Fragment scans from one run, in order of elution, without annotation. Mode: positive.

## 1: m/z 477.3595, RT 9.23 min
{337.109 | 26 / 477.360 | 999}

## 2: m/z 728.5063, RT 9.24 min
{115.076 | 14 / 117.092 | 32 / 157.105 | 12 / 157.124 | 10 / 175.134 | 33 / 186.125 | 17 / 233.178 | 21 / 313.201 | 13 / 331.210 | 12 / 337.109 | 51 / 389.256 | 28 / 447.298 | 35 / 505.338 | 42 / 563.386 | 33 / 621.421 | 18 / 679.466 | 14 / 725.505 | 108 / 725.846 | 136 / 726.172 | 94 / 726.509 | 52 / 726.841 | 18 / 728.506 | 999}

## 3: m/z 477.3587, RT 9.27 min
{249.069 | 61 / 250.073 | 42 / 305.133 | 93 / 306.139 | 120 / 337.110 | 62 / 338.106 | 33 / 361.193 | 143 / 362.152 | 26 / 362.199 | 299 / 363.199 | 67 / 418.262 | 100 / 475.304 | 24 / 477.359 | 999}

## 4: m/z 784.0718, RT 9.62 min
{117.092 | 999 / 157.102 | 330 / 157.123 | 163 / 175.135 | 526 / 184.075 | 164 / 186.125 | 390 / 215.145 | 259 / 233.174 | 383 / 244.167 | 191 / 331.212 | 228 / 337.107 | 251 / 389.252 | 679 / 447.296 | 795 / 448.302 | 206 / 503.322 | 166 / 505.340 | 450 / 506.339 | 208 / 561.367 | 169 / 563.380 | 561 / 621.420 | 570 / 679.463 | 454 / 737.511 | 210}

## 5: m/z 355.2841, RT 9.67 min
{115.966 | 55 / 355.284 | 999}

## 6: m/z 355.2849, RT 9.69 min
{353.192 | 44 / 355.284 | 999}

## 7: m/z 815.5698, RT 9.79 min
{99.079 | 13 / 115.075 | 15 / 117.091 | 47 / 157.105 | 20 / 157.124 | 16 / 175.135 | 37 / 186.126 | 23 / 233.176 | 23 / 255.157 | 12 / 331.211 | 17 / 337.107 | 26 / 389.253 | 33 / 447.299 | 45 / 505.336 | 48 / 506.338 | 18 / 563.382 | 34 / 621.426 | 34 / 622.433 | 22 / 679.466 | 24 / 737.508 | 25 / 795.550 | 19 / 815.568 | 999}

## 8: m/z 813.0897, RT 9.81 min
{115.077 | 330 / 117.092 | 656 / 157.104 | 395 / 157.122 | 267 / 175.135 | 562 / 186.127 | 560 / 215.145 | 401 / 233.175 | 376 / 273.185 | 279 / 337.106 | 512 / 389.254 | 644 / 447.293 | 999 / 448.301 | 266 / 505.339 | 695 / 563.383 | 837 / 564.387 | 295 / 621.418 | 677 / 622.424 | 232 / 679.469 | 703 / 737.511 | 542 / 738.507 | 316 / 795.544 | 401}

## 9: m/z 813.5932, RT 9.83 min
{117.091 | 905 / 157.108 | 402 / 175.133 | 850 / 186.126 | 419 / 215.146 | 300 / 233.175 | 282 / 244.169 | 211 / 302.210 | 213 / 313.202 | 282 / 331.216 | 227 / 337.104 | 282 / 389.253 | 813 / 447.296 | 999 / 503.330 | 210 / 505.338 | 664 / 506.344 | 225 / 563.380 | 531 / 564.382 | 206 / 621.419 | 653 / 679.466 | 494 / 737.508 | 522 / 795.542 | 344}

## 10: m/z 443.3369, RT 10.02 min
{177.031 | 51 / 179.069 | 77 / 255.210 | 45 / 259.038 | 87 / 315.095 | 77 / 389.171 | 87 / 443.338 | 999}

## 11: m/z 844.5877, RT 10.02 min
{87.044 | 25 / 115.074 | 18 / 117.092 | 35 / 157.105 | 28 / 157.122 | 24 / 175.135 | 49 / 186.125 | 37 / 215.145 | 26 / 233.177 | 25 / 331.214 | 23 / 337.102 | 36 / 389.254 | 31 / 447.293 | 59 / 448.299 | 18 / 505.342 | 46 / 563.378 | 70 / 621.424 | 44 / 679.459 | 36 / 737.503 | 37 / 795.551 | 22 / 796.547 | 18 / 844.587 | 999}

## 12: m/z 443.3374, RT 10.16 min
{179.068 | 78 / 259.034 | 52 / 315.096 | 35 / 333.109 | 39 / 371.162 | 34 / 389.174 | 65 / 441.321 | 39 / 443.336 | 999}

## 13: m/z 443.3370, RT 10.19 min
{179.069 | 56 / 315.104 | 71 / 389.169 | 82 / 441.323 | 50 / 443.337 | 999}

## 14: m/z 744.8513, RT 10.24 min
{99.083 | 63 / 117.091 | 120 / 157.123 | 70 / 175.134 | 78 / 186.126 | 71 / 337.105 | 57 / 438.292 | 131 / 438.794 | 66 / 447.299 | 66 / 467.313 | 60 / 467.811 | 69 / 496.329 | 155 / 496.839 | 76 / 505.335 | 65 / 525.354 | 90 / 563.384 | 53 / 583.898 | 60 / 621.421 | 114 / 679.469 | 80 / 680.475 | 58 / 737.507 | 86 / 744.851 | 999}

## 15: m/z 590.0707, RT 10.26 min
{174.074 | 47 / 203.092 | 24 / 204.096 | 18 / 232.114 | 35 / 247.045 | 27 / 249.064 | 27 / 261.138 | 24 / 307.096 | 26 / 322.205 | 22 / 333.206 | 37 / 365.138 | 18 / 389.256 | 33 / 423.193 | 21 / 445.282 | 20 / 447.298 | 57 / 505.335 | 31 / 563.379 | 32 / 590.070 | 999}

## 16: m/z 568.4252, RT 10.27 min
{83.087 | 46 / 87.048 | 72 / 117.092 | 98 / 118.095 | 52 / 175.137 | 142 / 411.365 | 999 / 412.365 | 159}

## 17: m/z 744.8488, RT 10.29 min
{99.083 | 43 / 117.092 | 127 / 175.133 | 55 / 273.197 | 46 / 337.110 | 44 / 380.251 | 65 / 389.251 | 60 / 409.275 | 107 / 438.289 | 98 / 438.782 | 54 / 447.301 | 86 / 467.309 | 103 / 467.805 | 44 / 496.333 | 68 / 525.353 | 77 / 554.375 | 53 / 563.381 | 56 / 583.399 | 41 / 621.421 | 60 / 679.453 | 45 / 737.507 | 78 / 744.849 | 999}

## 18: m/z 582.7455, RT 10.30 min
{89.061 | 372 / 117.091 | 637 / 175.135 | 358 / 189.110 | 400 / 301.179 | 414 / 313.199 | 395 / 322.213 | 418 / 331.212 | 516 / 337.112 | 363 / 389.254 | 999 / 409.271 | 576 / 409.769 | 367 / 438.283 | 404 / 447.298 | 632 / 467.814 | 451 / 505.341 | 451 / 525.352 | 358 / 558.015 | 432}

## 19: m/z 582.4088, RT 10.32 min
{89.056 | 40 / 115.963 | 43 / 117.095 | 63 / 125.099 | 46 / 133.086 | 61 / 301.177 | 41 / 409.264 | 51 / 438.295 | 49 / 447.298 | 36 / 467.306 | 40 / 505.347 | 41 / 558.030 | 56 / 582.406 | 999}

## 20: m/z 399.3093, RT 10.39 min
{115.963 | 36 / 144.140 | 21 / 396.421 | 182 / 397.423 | 70 / 399.309 | 999}

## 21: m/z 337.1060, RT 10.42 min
{335.184 | 167 / 337.106 | 999}

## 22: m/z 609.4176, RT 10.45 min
{81.033 | 26 / 117.090 | 26 / 155.080 | 36 / 174.074 | 71 / 175.072 | 32 / 203.093 | 94 / 204.092 | 60 / 232.115 | 87 / 233.114 | 40 / 249.067 | 48 / 261.135 | 32 / 365.153 | 33 / 380.242 | 35 / 389.254 | 83 / 409.272 | 47 / 423.183 | 29 / 447.295 | 63 / 481.234 | 29 / 505.337 | 42 / 525.355 | 43 / 563.385 | 40 / 609.418 | 999}

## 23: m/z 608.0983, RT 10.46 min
{117.093 | 556 / 161.084 | 495 / 174.072 | 705 / 175.070 | 403 / 203.094 | 886 / 204.093 | 774 / 232.113 | 894 / 233.110 | 556 / 249.063 | 637 / 261.135 | 999 / 313.200 | 439 / 365.145 | 423 / 371.244 | 532 / 380.243 | 423 / 389.248 | 644 / 409.274 | 556 / 445.291 | 423 / 447.296 | 814 / 505.340 | 532 / 539.272 | 387 / 563.380 | 846 / 605.439 | 451}

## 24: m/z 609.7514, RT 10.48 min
{117.092 | 24 / 155.080 | 23 / 174.074 | 51 / 175.070 | 27 / 175.135 | 27 / 203.094 | 22 / 232.113 | 49 / 233.112 | 24 / 249.063 | 29 / 261.130 | 22 / 307.104 | 30 / 313.202 | 22 / 351.225 | 30 / 371.241 | 22 / 380.247 | 25 / 389.250 | 48 / 409.267 | 34 / 438.289 | 29 / 447.293 | 43 / 505.338 | 47 / 563.383 | 42 / 609.753 | 999}

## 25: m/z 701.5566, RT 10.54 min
{365.138 | 89 / 701.556 | 999}

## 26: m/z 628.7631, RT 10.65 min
{117.093 | 34 / 157.106 | 30 / 175.134 | 25 / 203.091 | 24 / 204.091 | 26 / 232.116 | 26 / 313.201 | 28 / 317.173 | 61 / 342.220 | 37 / 380.249 | 64 / 380.750 | 25 / 389.252 | 59 / 409.270 | 44 / 438.285 | 37 / 447.294 | 60 / 496.333 | 32 / 496.841 | 26 / 505.334 | 50 / 563.378 | 57 / 564.382 | 29 / 621.425 | 49 / 628.762 | 999}

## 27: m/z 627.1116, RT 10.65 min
{117.093 | 52 / 155.079 | 48 / 174.073 | 49 / 175.136 | 41 / 203.094 | 45 / 317.172 | 81 / 389.255 | 61 / 409.271 | 59 / 438.287 | 63 / 438.792 | 43 / 447.292 | 107 / 467.311 | 49 / 496.341 | 51 / 505.339 | 71 / 541.014 | 40 / 542.013 | 80 / 563.378 | 87 / 621.423 | 59 / 622.036 | 41 / 623.035 | 96 / 624.035 | 999 / 625.038 | 133}

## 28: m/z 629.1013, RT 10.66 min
{117.093 | 51 / 174.072 | 35 / 175.070 | 26 / 186.125 | 25 / 313.205 | 26 / 317.174 | 73 / 371.239 | 25 / 389.253 | 74 / 390.254 | 32 / 409.270 | 56 / 409.769 | 25 / 438.291 | 54 / 447.298 | 64 / 448.303 | 30 / 467.312 | 45 / 505.334 | 34 / 506.342 | 27 / 563.380 | 38 / 603.416 | 26 / 621.415 | 44 / 622.427 | 27 / 629.098 | 999}

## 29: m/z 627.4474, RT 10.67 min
{117.092 | 115 / 157.104 | 100 / 174.075 | 68 / 175.134 | 85 / 186.124 | 54 / 203.094 | 85 / 232.116 | 78 / 317.176 | 95 / 342.222 | 58 / 389.251 | 93 / 409.268 | 99 / 438.285 | 61 / 438.794 | 70 / 447.293 | 142 / 467.314 | 112 / 496.329 | 73 / 505.338 | 124 / 542.010 | 78 / 563.380 | 130 / 621.422 | 98 / 624.037 | 999 / 625.040 | 165}

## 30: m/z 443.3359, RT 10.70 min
{315.097 | 52 / 333.114 | 32 / 352.684 | 29 / 389.178 | 42 / 441.322 | 47 / 443.336 | 999}

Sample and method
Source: Homo sapiens
Mass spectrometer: maXis
Preparation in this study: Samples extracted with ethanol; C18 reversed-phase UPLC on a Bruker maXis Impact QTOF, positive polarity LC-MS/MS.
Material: oral cavity swab
Clinical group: healthy late preterm infant
Method: C18 RP-UPLC maXis Impact positive mode
MassIVE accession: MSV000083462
